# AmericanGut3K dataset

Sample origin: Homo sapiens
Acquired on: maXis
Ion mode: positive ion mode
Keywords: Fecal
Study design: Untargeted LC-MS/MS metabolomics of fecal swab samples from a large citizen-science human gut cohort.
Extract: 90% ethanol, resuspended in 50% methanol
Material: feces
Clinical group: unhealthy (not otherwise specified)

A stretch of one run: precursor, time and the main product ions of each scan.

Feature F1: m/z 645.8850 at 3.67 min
m/z 89.0583  98 | 117.0891  15 | 133.0845  100 | 144.0762  46 | 177.1111  53 | 210.1122  14 | 221.1378  14 | 634.8958  15 | 635.3940  20 | 637.3741  29 | 637.8730  16 | 643.4084  28 | 643.8953  17 | 645.8851  98

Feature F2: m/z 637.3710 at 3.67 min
m/z 87.0418  13 | 89.0581  74 | 133.0848  100 | 144.0755  15 | 166.0895  15 | 177.1118  50 | 210.1158  13 | 221.1385  33 | 232.1284  17 | 254.1421  17 | 633.8384  16 | 634.3386  13 | 634.8913  11 | 637.3676  20

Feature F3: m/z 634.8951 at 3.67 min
m/z 89.0579  82 | 103.0377  16 | 124.0790  15 | 133.0850  100 | 144.0740  14 | 155.0990  24 | 166.0914  18 | 177.1123  49 | 188.1024  20 | 210.1163  14 | 221.1369  31 | 265.1645  18 | 295.6907  21 | 633.3414  49

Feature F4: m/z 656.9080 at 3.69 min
m/z 87.0428  17 | 89.0581  75 | 117.0899  13 | 124.0798  13 | 133.0850  100 | 144.0765  15 | 175.0948  16 | 177.1121  54 | 188.1040  14 | 210.1159  15 | 221.1384  27 | 254.1450  18 | 655.3495  85 | 656.9128  29

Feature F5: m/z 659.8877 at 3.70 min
m/z 89.0581  94 | 102.0667  19 | 117.0888  24 | 133.0866  100 | 144.0763  24 | 177.1105  61 | 188.1054  28 | 232.1285  18 | 243.1496  18 | 254.1408  14 | 298.1712  15 | 656.3528  12 | 656.9143  13 | 657.4050  25

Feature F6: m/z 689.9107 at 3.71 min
m/z 89.0579  41 | 133.0851  66 | 144.0740  14 | 166.0922  9 | 177.1119  30 | 221.1365  14 | 678.9136  17 | 679.9195  12 | 681.4016  37 | 681.8989  15 | 682.3995  14 | 687.4386  31 | 687.9340  33 | 689.9113  100

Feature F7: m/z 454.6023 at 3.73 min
m/z 80.0536  16 | 87.0423  22 | 89.0589  100 | 124.0790  15 | 133.0848  89 | 144.0764  21 | 146.0888  15 | 166.0885  23 | 177.1122  80 | 188.1015  20 | 199.1282  14 | 215.1292  30 | 221.1350  17 | 232.1248  12

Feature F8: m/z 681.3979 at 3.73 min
m/z 87.0428  14 | 89.0583  47 | 124.0807  15 | 133.0852  100 | 134.0885  14 | 144.0745  13 | 177.1124  58 | 221.1411  20 | 232.1307  15 | 243.1497  21 | 276.1556  14 | 678.3759  16 | 678.8737  28 | 679.4467  17

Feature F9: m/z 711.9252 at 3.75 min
m/z 89.0595  51 | 133.0840  40 | 155.0972  9 | 166.0888  10 | 177.1111  31 | 309.1870  9 | 692.9297  8 | 700.9417  24 | 701.4333  19 | 703.4142  37 | 703.9109  16 | 709.4424  39 | 709.9458  14 | 711.9229  100

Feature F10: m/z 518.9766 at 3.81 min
m/z 89.0581  100 | 102.0679  15 | 124.0783  29 | 133.0849  97 | 144.0769  58 | 166.0906  40 | 177.1123  72 | 188.1025  44 | 199.1265  19 | 210.1163  43 | 221.1175  18 | 232.1257  23 | 254.1404  28 | 265.1629  19

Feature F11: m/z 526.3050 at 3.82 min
m/z 87.0429  30 | 89.0577  76 | 133.0867  100 | 144.0772  35 | 166.0900  70 | 177.1111  53 | 188.1010  76 | 210.1149  30 | 221.1378  39 | 232.1296  31 | 254.1433  53 | 265.1660  26 | 279.8199  29 | 520.9636  36

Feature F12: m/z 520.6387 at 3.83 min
m/z 80.0531  20 | 87.0425  9 | 89.0578  100 | 102.0666  29 | 124.0803  23 | 133.0852  96 | 146.0945  26 | 155.0981  46 | 166.0909  22 | 177.1122  66 | 188.1033  11 | 199.1235  25 | 221.1376  31 | 232.1272  8

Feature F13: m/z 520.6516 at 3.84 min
m/z 80.0537  20 | 87.0425  19 | 89.0590  87 | 102.0675  23 | 124.0802  27 | 133.0849  100 | 134.0883  10 | 146.0931  33 | 155.0997  36 | 168.1069  10 | 177.1119  59 | 199.1264  19 | 221.1392  21 | 265.1647  10

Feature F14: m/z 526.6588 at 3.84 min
m/z 87.0448  17 | 89.0580  73 | 102.0653  21 | 124.0803  22 | 133.0846  100 | 144.0745  19 | 155.0979  22 | 166.0906  27 | 177.1112  68 | 188.1041  32 | 210.1152  18 | 221.1365  33 | 265.1642  14 | 443.1439  13

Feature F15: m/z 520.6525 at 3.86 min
m/z 87.0415  11 | 89.0587  71 | 102.0672  34 | 103.0366  9 | 124.0790  22 | 133.0844  100 | 146.0940  11 | 155.0969  27 | 166.0866  8 | 177.1107  52 | 199.1236  15 | 221.1390  27 | 243.1500  10 | 309.1904  8

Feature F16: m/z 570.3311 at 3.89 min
m/z 87.0412  13 | 89.0586  66 | 133.0851  100 | 137.0622  12 | 144.0752  44 | 146.0941  26 | 166.0912  29 | 177.1111  77 | 188.1028  40 | 210.1160  42 | 221.1397  29 | 243.1504  18 | 564.6689  18 | 564.9863  12

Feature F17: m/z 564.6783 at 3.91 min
m/z 80.0537  20 | 87.0428  14 | 89.0583  79 | 102.0668  28 | 124.0801  31 | 133.0850  100 | 146.0905  12 | 155.0979  44 | 168.1054  16 | 177.1113  69 | 199.1252  27 | 221.1389  37 | 243.1514  17 | 265.1655  11

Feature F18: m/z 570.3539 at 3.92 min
m/z 89.0579  100 | 102.0670  13 | 124.0781  11 | 133.0849  62 | 155.0985  18 | 166.0904  20 | 177.1112  30 | 188.1068  15 | 199.1258  27 | 210.1134  11 | 221.1378  26 | 232.1297  18 | 243.1512  11 | 353.2184  17

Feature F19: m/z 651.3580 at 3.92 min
m/z 89.0574  3 | 115.0732  2 | 133.0814  3 | 146.0915  1 | 168.1054  2 | 177.1131  2 | 201.1095  1 | 215.1259  2 | 276.1555  2 | 437.1477  2 | 596.9188  1 | 648.3629  1 | 649.4094  1 | 651.3572  100

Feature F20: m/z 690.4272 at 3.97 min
m/z 89.0587  27 | 134.0877  10 | 177.1052  18 | 215.1262  100 | 216.1278  24 | 254.1439  7 | 259.1560  24 | 303.1768  21 | 392.2389  8 | 479.2872  7 | 655.3948  7 | 673.4058  29 | 674.3041  7 | 690.4291  96

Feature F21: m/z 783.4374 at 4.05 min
m/z 124.0720  4 | 173.0814  6 | 217.1230  4 | 340.2102  5 | 413.1325  4 | 415.3152  4 | 630.2114  5 | 669.8536  5 | 699.3031  4 | 705.3800  5 | 740.6056  4 | 773.3824  4 | 780.6052  4 | 783.4396  100

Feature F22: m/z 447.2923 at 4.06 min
m/z 128.0722  1 | 133.0835  1 | 133.1036  1 | 235.7891  1 | 237.0706  2 | 271.2038  1 | 272.2122  1 | 277.2150  2 | 390.8474  1 | 428.3191  21 | 429.3144  7 | 430.3315  2 | 445.1806  1 | 447.2938  100

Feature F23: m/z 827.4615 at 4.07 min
m/z 133.0869  7 | 177.1189  4 | 209.1381  4 | 215.1283  8 | 216.1315  8 | 319.1076  4 | 501.2679  6 | 549.1334  4 | 675.3824  5 | 807.5025  4 | 823.5148  10 | 824.4935  5 | 825.4265  5 | 827.4633  100

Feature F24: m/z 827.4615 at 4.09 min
m/z 123.1138  9 | 133.0752  8 | 177.0719  8 | 291.1927  8 | 426.2286  8 | 466.2371  8 | 474.2576  9 | 611.3954  8 | 668.6272  8 | 690.3856  9 | 800.1208  9 | 816.4186  11 | 825.4542  8 | 827.4639  100

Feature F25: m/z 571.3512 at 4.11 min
m/z 89.0583  78 | 102.0660  35 | 124.0851  20 | 131.0694  23 | 133.0845  100 | 144.0765  30 | 146.0965  31 | 155.0971  32 | 168.1022  20 | 175.0942  30 | 177.1094  90 | 188.1029  19 | 229.1485  30 | 232.1309  25

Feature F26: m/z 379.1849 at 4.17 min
m/z 85.0652  8 | 89.0608  12 | 103.0727  8 | 122.0335  7 | 133.1020  8 | 143.1038  30 | 144.1159  10 | 167.1219  7 | 239.0780  8 | 313.0823  8 | 315.8960  8 | 377.2200  9 | 377.2788  14 | 379.1852  100

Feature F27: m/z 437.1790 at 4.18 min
m/z 97.0275  8 | 117.0694  7 | 157.0991  10 | 177.1243  8 | 240.0355  10 | 299.1812  8 | 346.1089  8 | 359.1694  9 | 374.1347  9 | 377.1564  14 | 406.0068  10 | 431.1825  9 | 435.1906  14 | 437.1787  100

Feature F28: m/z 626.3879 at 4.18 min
m/z 89.0586  11 | 124.0804  7 | 133.0848  10 | 177.1123  7 | 199.1276  4 | 210.1161  4 | 221.1331  4 | 245.9346  5 | 395.9725  4 | 478.9862  4 | 541.0097  8 | 622.0317  5 | 623.0327  100 | 624.0321  27

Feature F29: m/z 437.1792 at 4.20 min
m/z 133.0838  10 | 175.1476  9 | 179.1096  10 | 207.0732  9 | 299.1386  12 | 300.1526  12 | 317.1333  12 | 318.1826  11 | 341.1164  10 | 377.1588  21 | 380.8299  11 | 390.2141  11 | 410.1539  10 | 437.1787  100

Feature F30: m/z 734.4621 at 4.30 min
m/z 89.0592  6 | 169.1037  4 | 295.2044  10 | 313.2141  26 | 314.2172  5 | 341.2098  21 | 342.2145  7 | 359.2223  100 | 360.2244  26 | 361.2194  3 | 376.2529  3 | 381.2028  75 | 382.2129  3 | 433.1918  5

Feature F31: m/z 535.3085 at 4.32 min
m/z 88.0378  5 | 133.0858  9 | 144.0999  14 | 145.0010  5 | 155.0969  3 | 160.0591  3 | 221.1179  6 | 287.1667  4 | 295.1421  4 | 459.2959  4 | 532.3607  4 | 533.2212  4 | 533.3335  4 | 535.3109  100

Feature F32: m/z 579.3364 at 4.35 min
m/z 87.0455  3 | 89.0574  2 | 158.1906  2 | 159.1149  2 | 177.1068  3 | 199.1236  4 | 234.1466  2 | 269.9688  2 | 283.1722  2 | 321.2166  2 | 441.1748  3 | 485.1770  2 | 535.1414  2 | 579.3345  100

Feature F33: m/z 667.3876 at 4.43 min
m/z 133.0839  12 | 177.1155  9 | 254.1340  7 | 273.0785  7 | 318.1668  8 | 389.2413  8 | 419.0108  8 | 527.2453  7 | 536.2719  7 | 537.1331  8 | 626.6901  7 | 630.0994  7 | 631.0429  7 | 667.3884  100

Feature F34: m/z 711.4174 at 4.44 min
m/z 133.0846  6 | 143.0831  5 | 159.0467  4 | 166.0927  4 | 168.1050  4 | 265.1682  6 | 382.1895  4 | 435.2470  4 | 495.9733  5 | 604.6881  5 | 665.8394  4 | 680.3790  4 | 691.3286  5 | 711.4141  100

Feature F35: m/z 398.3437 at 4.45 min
m/z 113.9606  3 | 159.1172  3 | 177.1337  4 | 179.1072  2 | 180.1064  3 | 195.1308  2 | 215.1169  3 | 289.0779  3 | 336.1560  3 | 359.2445  3 | 375.1845  3 | 396.1692  4 | 396.3240  4 | 398.3433  100

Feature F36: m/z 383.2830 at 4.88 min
m/z 89.0579  2 | 171.1372  100 | 172.1407  12 | 365.2523  10 | 366.2567  2 | 381.1866  2 | 381.2588  1

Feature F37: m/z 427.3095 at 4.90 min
m/z 89.0599  1 | 127.1107  1 | 133.0851  2 | 171.1373  100 | 172.1398  10 | 177.1088  1 | 287.1497  2 | 409.2809  15 | 410.2788  5 | 411.2942  1 | 427.3081  3

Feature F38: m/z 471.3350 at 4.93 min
m/z 89.0586  3 | 133.0849  3 | 171.1375  100 | 172.1399  11 | 173.1419  1 | 177.1114  1 | 453.3052  13 | 454.3078  3 | 455.3089  1 | 469.2026  1 | 471.3327  4

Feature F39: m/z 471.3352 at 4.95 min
m/z 89.0586  4 | 133.0855  3 | 171.1367  100 | 172.1416  9 | 177.1109  1 | 303.2163  1 | 327.2001  1 | 453.3050  15 | 454.3129  5 | 469.2054  2 | 469.2910  1 | 471.3379  4

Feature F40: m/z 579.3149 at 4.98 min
m/z 89.0582  3 | 125.0803  4 | 143.1077  3 | 171.1157  3 | 171.1384  8 | 249.1192  3 | 303.1505  4 | 305.1540  4 | 482.1873  3 | 483.2885  12 | 489.3015  4 | 519.2393  3 | 577.3231  38 | 579.3143  100

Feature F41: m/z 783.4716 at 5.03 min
m/z 133.0839  1 | 134.0882  1 | 147.0817  1 | 171.1377  7 | 172.1404  2 | 391.2782  1 | 475.2724  1 | 616.8555  1 | 639.3513  2 | 762.4877  1 | 779.5266  6 | 780.5212  3 | 781.3226  1 | 783.4724  100

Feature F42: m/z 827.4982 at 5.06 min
m/z 89.0598  2 | 133.0841  1 | 171.1354  6 | 172.1422  4 | 378.1231  1 | 387.0837  1 | 391.2814  2 | 413.2774  1 | 624.9979  1 | 683.3792  1 | 823.4492  1 | 823.5467  6 | 824.5526  3 | 827.4998  100

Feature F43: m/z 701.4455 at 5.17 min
m/z 189.1308  9 | 207.1346  8 | 335.2386  26 | 353.2491  32 | 355.2469  11 | 371.2557  49 | 372.2625  10 | 389.2682  100 | 390.2715  19 | 391.2748  8 | 405.1581  8 | 407.2735  8 | 698.2975  10 | 699.3311  11

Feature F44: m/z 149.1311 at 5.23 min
m/z 80.0537  8 | 83.0872  24 | 85.1045  16 | 100.1101  46 | 107.0789  10 | 110.0085  15 | 130.0481  15 | 131.0768  9 | 149.1321  100

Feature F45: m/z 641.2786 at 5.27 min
m/z 199.1486  16 | 221.1459  4 | 259.1663  6 | 260.1738  3 | 339.1920  4 | 459.2375  5 | 519.2618  6 | 521.2358  6 | 579.2815  14 | 580.2941  3 | 581.2564  18 | 582.2598  4 | 639.2996  42 | 641.2789  100

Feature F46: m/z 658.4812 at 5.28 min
m/z 101.0946  10 | 117.0902  100 | 118.0947  8 | 175.1311  43 | 176.1322  6 | 233.1697  21 | 234.1738  10 | 291.2178  14 | 349.2571  8 | 357.1364  7 | 407.3021  11 | 465.3401  7 | 655.2858  12 | 655.3379  10

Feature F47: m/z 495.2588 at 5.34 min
m/z 119.0838  12 | 133.1032  10 | 147.1213  8 | 175.1490  30 | 355.2076  13 | 375.2108  19 | 376.2168  11 | 377.1955  25 | 435.2384  28 | 436.2410  10 | 437.2131  43 | 446.1751  8 | 493.2581  10 | 495.2588  100

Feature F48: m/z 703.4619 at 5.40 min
m/z 147.1146  6 | 159.1171  6 | 229.1569  7 | 247.1692  7 | 319.2410  7 | 337.2538  37 | 338.2561  8 | 355.2621  100 | 356.2676  20 | 357.2795  30 | 358.2806  8 | 373.2742  90 | 374.2759  24 | 375.2815  6

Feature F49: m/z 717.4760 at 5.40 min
m/z 213.1621  6 | 247.1697  8 | 261.1871  6 | 285.2228  6 | 319.2429  6 | 337.2531  36 | 338.2531  13 | 339.2667  6 | 355.2622  100 | 356.2664  29 | 357.2771  33 | 358.2791  6 | 373.2731  90 | 374.2778  26

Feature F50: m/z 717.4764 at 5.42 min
m/z 159.1181  5 | 161.1315  6 | 183.1161  5 | 211.1474  5 | 213.1619  8 | 319.2390  8 | 337.2534  39 | 338.2602  11 | 355.2610  100 | 356.2650  20 | 357.2780  17 | 358.2942  5 | 373.2715  78 | 374.2803  23

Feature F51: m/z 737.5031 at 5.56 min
m/z 121.0997  1 | 133.0822  3 | 199.1674  2 | 213.1647  1 | 235.1548  1 | 358.2049  1 | 675.3162  1 | 680.2961  2 | 681.3199  1 | 734.5376  2 | 735.3244  2 | 735.3726  2 | 735.4868  2 | 737.5035  100

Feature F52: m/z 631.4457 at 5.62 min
m/z 89.0583  5 | 133.0844  7 | 134.0889  1 | 177.1122  2 | 199.1691  100 | 200.1720  15 | 201.1767  1 | 331.2488  1 | 463.2523  2 | 613.4156  11 | 614.4126  3 | 631.4438  13

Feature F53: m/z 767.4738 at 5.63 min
m/z 199.1670  4 | 200.1730  3 | 595.3267  1 | 763.5270  2 | 764.5278  2 | 765.5271  1 | 767.4777  100

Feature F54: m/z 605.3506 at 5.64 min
m/z 89.0601  1 | 144.0796  1 | 171.1340  1 | 177.1087  1 | 199.1710  1 | 207.0649  1 | 259.1782  1 | 407.1932  1 | 451.2112  1 | 459.2868  1 | 547.3378  8 | 548.3528  2 | 602.3949  2 | 605.3528  100

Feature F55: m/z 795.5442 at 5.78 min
m/z 129.0587  2 | 133.0855  3 | 133.1037  3 | 144.0715  2 | 199.1194  3 | 227.2143  2 | 395.2173  2 | 414.9410  2 | 453.3071  3 | 497.2959  2 | 647.8914  3 | 793.4031  3 | 793.5826  2 | 795.5451  100

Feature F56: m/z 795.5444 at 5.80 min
m/z 141.0526  1 | 215.1212  1 | 454.2924  5 | 455.3015  1 | 497.2924  2 | 617.3569  1 | 643.3439  2 | 674.3616  1 | 714.4417  1 | 791.5973  2 | 792.5893  2 | 793.4449  3 | 793.5110  1 | 795.5463  100

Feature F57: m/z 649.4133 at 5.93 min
m/z 87.0425  4 | 89.0595  9 | 102.0687  5 | 117.0667  4 | 133.0813  6 | 173.0810  4 | 177.1117  7 | 287.1835  4 | 293.0081  4 | 409.2581  6 | 613.3301  4 | 646.4200  16 | 647.4294  6 | 649.4160  100

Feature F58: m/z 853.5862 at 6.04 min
m/z 89.0584  4 | 131.0858  3 | 133.0863  4 | 159.1174  3 | 175.1463  3 | 177.1117  2 | 373.2132  2 | 671.4410  2 | 733.3434  3 | 795.4029  2 | 849.5878  3 | 850.5299  2 | 851.3885  2 | 853.5888  100

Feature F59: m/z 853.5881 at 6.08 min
m/z 89.0594  3 | 133.0864  6 | 181.0962  2 | 212.1312  2 | 276.1572  2 | 553.2730  2 | 556.0245  2 | 741.8257  2 | 849.5460  2 | 849.6132  2 | 850.0262  2 | 850.6041  2 | 851.4839  2 | 853.5885  100

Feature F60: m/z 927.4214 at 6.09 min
m/z 171.1174  6 | 199.1515  7 | 305.2299  10 | 567.3015  9 | 687.3325  6 | 747.3632  8 | 807.3934  6 | 865.4223  6 | 867.3925  16 | 868.4041  12 | 923.5816  8 | 925.4401  24 | 925.5546  25 | 927.4227  100

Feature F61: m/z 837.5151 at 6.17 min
m/z 87.0437  10 | 89.0585  50 | 133.0850  41 | 175.0937  9 | 177.1113  24 | 221.1372  14 | 227.2003  65 | 247.2045  21 | 265.1635  13 | 291.2304  12 | 834.0464  9 | 834.5760  26 | 835.0254  100 | 835.5279  87

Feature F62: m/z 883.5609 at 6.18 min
m/z 89.0587  1 | 133.0837  3 | 177.1103  1 | 227.2009  4 | 228.2043  4 | 683.3849  1 | 879.5547  3 | 879.6077  5 | 880.0577  2 | 880.6124  4 | 881.5297  11 | 881.6150  1 | 882.0331  10 | 883.5619  100

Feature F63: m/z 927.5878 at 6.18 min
m/z 89.0580  1 | 133.0843  2 | 177.1119  1 | 227.2002  8 | 228.2037  5 | 229.2044  1 | 727.4104  1 | 923.6346  5 | 924.0752  1 | 924.6409  2 | 925.4295  1 | 925.5574  5 | 926.0577  5 | 927.5879  100

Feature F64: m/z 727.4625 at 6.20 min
m/z 89.0590  14 | 133.0850  17 | 177.1115  11 | 221.1382  6 | 227.2001  100 | 228.2038  13 | 247.2066  2 | 265.1651  4 | 291.2316  4 | 309.1900  2 | 359.2785  3 | 724.9595  9 | 725.4625  7 | 725.9621  4

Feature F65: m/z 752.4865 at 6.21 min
m/z 89.0590  3 | 133.0848  4 | 177.1124  3 | 199.1261  1 | 221.1384  2 | 227.2000  1 | 291.2312  1 | 551.3044  2 | 749.4507  9 | 749.9529  9 | 750.4550  5 | 750.9597  1 | 752.4864  100

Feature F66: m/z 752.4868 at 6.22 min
m/z 89.0591  1 | 133.0845  1 | 177.1113  1 | 551.3036  2 | 749.4512  2 | 749.9506  3 | 750.4534  1 | 752.4866  100

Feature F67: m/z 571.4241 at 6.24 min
m/z 89.0585  5 | 133.0851  5 | 177.1116  4 | 221.1380  1 | 227.2005  100 | 228.2034  17 | 229.2068  1 | 375.1977  2 | 553.3958  13 | 554.4005  4 | 571.4261  8

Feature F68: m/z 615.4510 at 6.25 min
m/z 89.0588  6 | 133.0849  6 | 177.1123  3 | 221.1379  2 | 227.2003  100 | 228.2039  16 | 229.2063  1 | 359.2767  1 | 419.2244  2 | 553.3953  2 | 597.4219  17 | 598.4261  6 | 599.4273  1 | 615.4514  19

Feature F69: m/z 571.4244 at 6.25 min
m/z 89.0590  4 | 133.0848  5 | 177.1113  3 | 221.1385  1 | 227.2003  100 | 228.2036  15 | 229.2067  2 | 375.1980  1 | 553.3960  13 | 554.3998  4 | 555.4025  1 | 571.4247  9

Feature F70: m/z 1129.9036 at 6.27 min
m/z 149.1328  4 | 163.1474  4 | 177.1617  4 | 195.1372  5 | 245.2274  4 | 249.1842  6 | 323.2728  8 | 341.2827  11 | 359.2944  100 | 360.2972  27 | 361.3013  4 | 735.5978  7 | 753.6047  29 | 754.6088  15

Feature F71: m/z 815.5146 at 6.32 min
m/z 87.0422  1 | 133.0840  1 | 177.1117  1 | 199.0912  1 | 287.1500  1 | 551.3124  1 | 729.4048  2 | 730.4069  1 | 811.4106  1 | 811.5641  6 | 812.4081  1 | 812.5593  3 | 813.5037  1 | 815.5145  100

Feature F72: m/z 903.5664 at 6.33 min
m/z 89.0589  2 | 117.0894  1 | 133.0868  2 | 175.1311  2 | 177.1094  1 | 241.2008  1 | 291.2332  1 | 817.4456  2 | 899.5453  1 | 899.6183  4 | 900.5353  1 | 900.6112  2 | 901.5422  2 | 903.5681  100

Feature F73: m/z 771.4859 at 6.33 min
m/z 87.0412  1 | 89.0597  1 | 133.0826  1 | 177.1104  1 | 291.2311  1 | 331.1754  1 | 645.3489  1 | 685.3814  2 | 686.3823  1 | 767.5335  3 | 768.5398  2 | 769.3740  1 | 769.4855  1 | 771.4882  100

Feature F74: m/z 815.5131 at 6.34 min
m/z 89.0585  1 | 133.0851  2 | 177.1123  1 | 287.1434  1 | 463.2453  1 | 729.4036  3 | 730.4118  1 | 811.4079  2 | 811.5662  4 | 812.0079  1 | 812.4246  2 | 812.5568  3 | 813.4883  1 | 815.5143  100

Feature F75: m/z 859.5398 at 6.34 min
m/z 89.0596  1 | 127.1450  1 | 133.0864  3 | 177.1105  1 | 271.1529  1 | 291.2227  1 | 292.2334  1 | 773.4364  1 | 855.5389  2 | 855.5926  3 | 856.5073  1 | 856.5886  3 | 857.5334  2 | 859.5408  100

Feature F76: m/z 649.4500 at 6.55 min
m/z 85.0986  3 | 89.0602  7 | 165.0887  3 | 177.1096  5 | 210.1293  3 | 215.1789  3 | 325.2768  5 | 329.2441  4 | 471.2715  5 | 531.2930  5 | 591.3150  6 | 646.4388  5 | 647.4016  8 | 649.4513  100

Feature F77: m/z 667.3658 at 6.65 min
m/z 133.0836  9 | 227.2005  11 | 307.2684  6 | 325.2719  5 | 427.2755  11 | 487.2959  9 | 487.3279  9 | 545.3470  5 | 547.3267  21 | 607.3478  23 | 608.3473  10 | 664.4755  9 | 665.3872  25 | 667.3674  100

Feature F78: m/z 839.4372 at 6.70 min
m/z 479.3109  9 | 539.3395  8 | 597.3784  5 | 599.3549  13 | 600.3629  6 | 659.3802  9 | 717.4191  9 | 719.4077  9 | 779.4181  12 | 835.4548  6 | 836.4417  6 | 836.4828  5 | 837.4556  33 | 839.4419  100

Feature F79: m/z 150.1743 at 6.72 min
m/z 83.0832  16 | 85.1065  8 | 100.1107  31 | 101.1144  7 | 108.9596  4 | 110.0602  8 | 150.1736  100

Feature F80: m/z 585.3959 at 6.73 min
m/z 133.0821  4 | 144.0760  3 | 221.1398  2 | 227.1990  5 | 228.2050  3 | 254.1424  3 | 462.2967  6 | 522.3145  10 | 582.2827  3 | 582.3325  26 | 583.2734  2 | 583.3368  14 | 583.3855  3 | 585.3985  100

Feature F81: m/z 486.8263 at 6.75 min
m/z 89.0584  13 | 95.0833  5 | 133.0849  10 | 135.1150  5 | 144.0766  6 | 210.1139  6 | 255.2318  100 | 256.2354  17 | 305.2470  7 | 337.2272  7 | 373.2209  8 | 413.3020  8 | 478.3134  5 | 485.3049  7

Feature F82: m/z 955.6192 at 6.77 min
m/z 89.0577  3 | 133.0836  2 | 134.0882  1 | 226.1572  1 | 255.2319  12 | 256.2354  7 | 331.1679  1 | 951.5791  1 | 951.6639  5 | 952.5063  1 | 952.6760  4 | 953.5201  1 | 953.7040  1 | 955.6192  100

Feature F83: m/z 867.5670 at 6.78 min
m/z 255.2310  5 | 256.2331  3 | 639.3647  1 | 863.6118  4 | 864.6130  2 | 865.6232  1 | 867.5670  100

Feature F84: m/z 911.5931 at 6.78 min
m/z 89.0602  1 | 133.0867  1 | 134.0901  1 | 177.1097  1 | 255.2312  8 | 256.2355  5 | 257.2372  1 | 683.3797  1 | 684.3932  1 | 907.6418  4 | 908.6465  2 | 909.4590  1 | 909.6407  1 | 911.5934  100

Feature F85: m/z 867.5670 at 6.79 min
m/z 255.2320  5 | 256.2359  4 | 639.3560  1 | 863.6146  5 | 864.6167  3 | 865.6273  1 | 867.5670  100

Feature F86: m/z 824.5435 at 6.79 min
m/z 255.2310  3 | 256.2336  2 | 595.3271  2 | 820.5967  1 | 824.5434  100

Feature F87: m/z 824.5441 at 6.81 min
m/z 255.2313  2 | 256.2307  1 | 595.3297  2 | 820.5900  2 | 824.5441  100

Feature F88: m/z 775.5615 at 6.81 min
m/z 89.0586  5 | 133.0849  7 | 177.1126  3 | 255.2315  100 | 256.2343  16 | 257.2395  1 | 299.2554  1 | 551.3031  2 | 757.5342  4 | 758.5377  1 | 775.5609  16

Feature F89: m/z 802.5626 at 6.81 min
m/z 87.0448  1 | 89.0582  6 | 133.0862  9 | 177.1109  3 | 221.1373  1 | 255.2315  100 | 256.2349  16 | 257.2382  1 | 265.1637  1 | 387.3084  3 | 799.5051  1 | 802.5652  7

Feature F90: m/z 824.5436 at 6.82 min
m/z 255.2332  1 | 256.2360  2 | 595.3290  3 | 820.5814  2 | 824.5437  100

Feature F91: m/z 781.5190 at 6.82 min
m/z 779.5145  100 | 781.5206  10
